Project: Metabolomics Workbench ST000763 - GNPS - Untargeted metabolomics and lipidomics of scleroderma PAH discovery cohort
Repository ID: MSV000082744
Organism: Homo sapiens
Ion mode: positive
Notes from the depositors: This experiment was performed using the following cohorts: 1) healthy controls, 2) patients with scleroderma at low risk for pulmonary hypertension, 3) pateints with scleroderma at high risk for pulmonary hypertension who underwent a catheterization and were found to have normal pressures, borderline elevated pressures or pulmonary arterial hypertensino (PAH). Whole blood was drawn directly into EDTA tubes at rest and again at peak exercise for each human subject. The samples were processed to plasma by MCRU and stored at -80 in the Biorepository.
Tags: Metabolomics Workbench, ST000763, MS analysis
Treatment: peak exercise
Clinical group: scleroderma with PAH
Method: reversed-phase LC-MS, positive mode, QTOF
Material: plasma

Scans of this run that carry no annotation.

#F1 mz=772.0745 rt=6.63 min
184.0737  100.0%; 760.5848  27.7%; 761.5870  27.3%; 185.0768  16.2%; 772.0760  7.9%

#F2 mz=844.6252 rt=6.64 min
844.6214  100.0%; 786.6004  45.8%; 184.0736  17.7%; 761.5887  12.0%; 835.6043  10.0%; 836.6086  8.4%; 837.6226  4.5%; 834.6013  4.1%; 757.6157  2.2%; 760.5825  1.8%

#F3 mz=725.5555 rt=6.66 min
362.2780  100.0%; 361.2746  81.6%; 584.5103  61.6%; 364.2613  60.6%; 365.2650  51.7%; 485.2861  10.5%; 707.5182  9.0%; 484.2820  6.5%; 583.5060  4.8%; 203.1801  4.6%; 266.2849  4.3%; 279.2687  4.2%

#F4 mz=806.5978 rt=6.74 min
786.5992  100.0%; 806.6012  80.4%; 184.0733  30.5%

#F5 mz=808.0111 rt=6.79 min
787.6028  100.0%; 786.5994  75.8%; 788.6066  46.8%; 184.0733  39.8%; 749.5067  9.2%; 625.5164  7.5%; 185.0764  4.3%

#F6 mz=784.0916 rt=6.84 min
184.0733  100.0%; 185.0764  11.0%

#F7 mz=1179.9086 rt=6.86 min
786.5974  100.0%; 787.6026  62.7%; 744.5917  34.5%; 808.5889  27.0%; 794.5905  26.2%; 795.6093  20.8%; 774.6046  20.2%; 796.5919  19.7%; 742.5859  15.6%; 818.5926  15.4%; 751.5388  14.0%; 810.5915  13.8%; 429.3698  13.5%; 720.5892  12.8%; 811.5952  12.3%; 766.5588  12.2%; 745.5914  12.0%; 788.6204  11.9%; 184.0734  10.1%; 808.5510  10.0%; 797.5775  9.4%; 805.5613  9.3%; 430.3766  9.2%; 775.6040  9.1%; 812.6091  8.0%; 796.6428  7.5%; 817.5977  7.2%; 813.6470  7.2%

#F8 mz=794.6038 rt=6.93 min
794.6002  100.0%; 653.5504  26.7%; 184.0735  15.6%

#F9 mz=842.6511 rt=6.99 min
786.5968  100.0%; 783.5289  90.5%; 184.0733  27.2%; 659.5377  18.9%; 784.5843  6.4%

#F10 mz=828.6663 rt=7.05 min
828.6609  100.0%; 770.6075  94.3%; 184.0743  22.9%

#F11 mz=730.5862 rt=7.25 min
589.5526  100.0%; 338.2769  75.6%; 339.2799  47.9%; 337.2733  47.8%; 393.2949  47.2%; 394.2987  27.3%; 392.2917  25.3%; 461.2862  6.4%; 712.5521  6.2%; 588.5464  5.1%; 587.5402  4.4%; 462.2887  4.3%; 308.3015  4.1%

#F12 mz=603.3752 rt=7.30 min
88.1124  100.0%; 585.5593  66.1%; 558.5381  20.7%; 586.4506  10.6%; 271.2092  7.2%; 89.1224  6.2%; 123.1165  4.9%

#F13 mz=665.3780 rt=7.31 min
623.3231  100.0%; 567.2639  44.9%; 665.3707  42.3%; 605.3200  37.7%; 215.1410  10.8%; 279.1146  6.3%; 353.1808  5.9%; 301.1562  5.5%; 271.2036  5.3%; 630.5332  5.1%; 511.2036  4.6%; 335.1795  4.4%; 305.0327  4.1%; 361.1005  4.0%

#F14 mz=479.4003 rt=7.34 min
88.1132  100.0%; 479.3943  88.6%; 89.1172  19.3%

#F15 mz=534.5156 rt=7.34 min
534.5222  100.0%; 517.4171  77.2%; 264.2703  56.0%; 331.2183  19.0%; 145.0111  13.0%; 439.1222  10.1%; 330.2162  7.2%; 517.2361  7.0%; 252.2651  6.6%; 143.0148  6.2%; 397.0547  3.5%

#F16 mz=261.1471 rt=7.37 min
98.9767  100.0%; 159.0337  42.5%; 99.9795  40.4%; 141.0024  29.7%; 140.0031  26.4%; 160.0342  25.6%; 201.0280  22.9%; 201.0601  19.1%; 158.9965  6.8%; 201.0747  5.7%

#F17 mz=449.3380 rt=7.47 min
449.3371  100.0%; 59.0628  65.8%; 419.3122  54.4%; 410.3069  9.0%; 419.8137  6.1%; 162.9474  5.2%; 262.2561  3.9%

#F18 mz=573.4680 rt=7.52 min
573.4675  100.0%; 59.0622  26.3%; 538.4879  16.3%; 314.2713  5.7%; 300.2581  5.6%; 299.2576  5.6%; 556.4991  5.4%; 285.2429  3.9%; 313.2809  3.4%; 556.4186  2.7%; 183.1212  1.6%; 556.3387  1.1%; 556.5175  1.1%

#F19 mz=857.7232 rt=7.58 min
799.6617  100.0%; 184.0714  25.3%; 813.6973  4.9%; 797.6520  4.2%

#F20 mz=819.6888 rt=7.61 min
819.6775  100.0%; 184.0730  10.0%; 760.6160  3.8%; 790.1122  2.1%; 636.6200  1.6%; 630.6196  1.1%; 604.6005  1.0%; 586.5955  0.9%; 612.6024  0.8%; 813.6832  0.6%; 802.6801  0.5%; 790.6109  0.5%

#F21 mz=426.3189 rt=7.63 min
426.3195  100.0%; 417.3152  17.3%; 162.9470  12.6%; 264.2705  10.2%; 222.0184  4.8%; 404.3154  2.3%; 184.0719  2.1%; 136.9314  1.6%; 374.3788  1.6%; 118.9219  1.4%; 294.2001  1.3%; 86.0972  1.0%; 180.9551  0.8%; 417.8383  0.8%; 396.7881  0.8%; 104.1059  0.7%

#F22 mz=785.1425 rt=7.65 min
184.0732  100.0%; 644.6060  38.5%; 781.5551  8.2%; 643.6119  7.5%; 782.5529  6.8%; 185.0767  6.3%; 767.6369  6.1%; 643.5805  5.6%

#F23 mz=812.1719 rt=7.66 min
809.6494  100.0%; 810.6529  88.3%; 787.6687  74.0%; 184.0725  68.8%; 788.6691  62.2%; 812.1631  53.3%; 776.5898  19.4%; 777.5944  17.6%; 750.5679  15.8%; 751.5751  14.2%; 752.5776  12.1%; 627.5933  11.5%; 753.5865  11.5%; 628.5936  9.2%; 626.5840  8.8%; 653.6039  7.5%; 652.6073  5.5%

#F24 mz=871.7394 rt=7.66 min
813.6830  100.0%; 871.7363  20.1%; 184.0728  13.6%

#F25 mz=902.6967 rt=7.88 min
902.6937  100.0%; 801.6758  27.2%; 184.0732  10.6%; 844.6683  4.3%; 802.6883  3.0%; 823.6633  2.1%

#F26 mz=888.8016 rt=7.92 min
801.6826  100.0%; 184.0730  15.6%; 830.6638  4.0%

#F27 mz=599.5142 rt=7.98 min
599.5108  100.0%; 59.0627  13.1%; 582.5544  3.1%; 564.5076  2.8%; 581.4308  1.8%; 597.5760  1.4%; 582.4291  1.3%; 581.5336  1.3%; 413.2572  1.3%; 88.1121  0.7%; 231.0941  0.6%

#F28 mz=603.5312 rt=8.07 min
603.5334  100.0%; 262.2523  10.6%; 263.2570  8.2%; 585.5827  4.5%; 265.2581  1.3%; 265.2478  1.2%; 251.2567  1.2%; 281.2684  1.1%; 264.2637  1.1%; 280.2604  0.9%; 341.3705  0.7%; 250.2586  0.7%; 340.3635  0.6%; 88.1119  0.5%

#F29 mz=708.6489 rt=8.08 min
88.1129  100.0%; 593.5044  45.3%; 691.4791  44.9%; 708.6563  36.6%; 690.6573  32.6%; 89.1154  26.3%; 691.4420  24.5%; 593.5612  15.1%; 593.5887  15.1%; 59.0654  7.1%

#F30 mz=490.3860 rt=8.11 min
490.3850  100.0%; 100.1130  44.6%; 306.1560  6.2%; 371.2432  4.5%
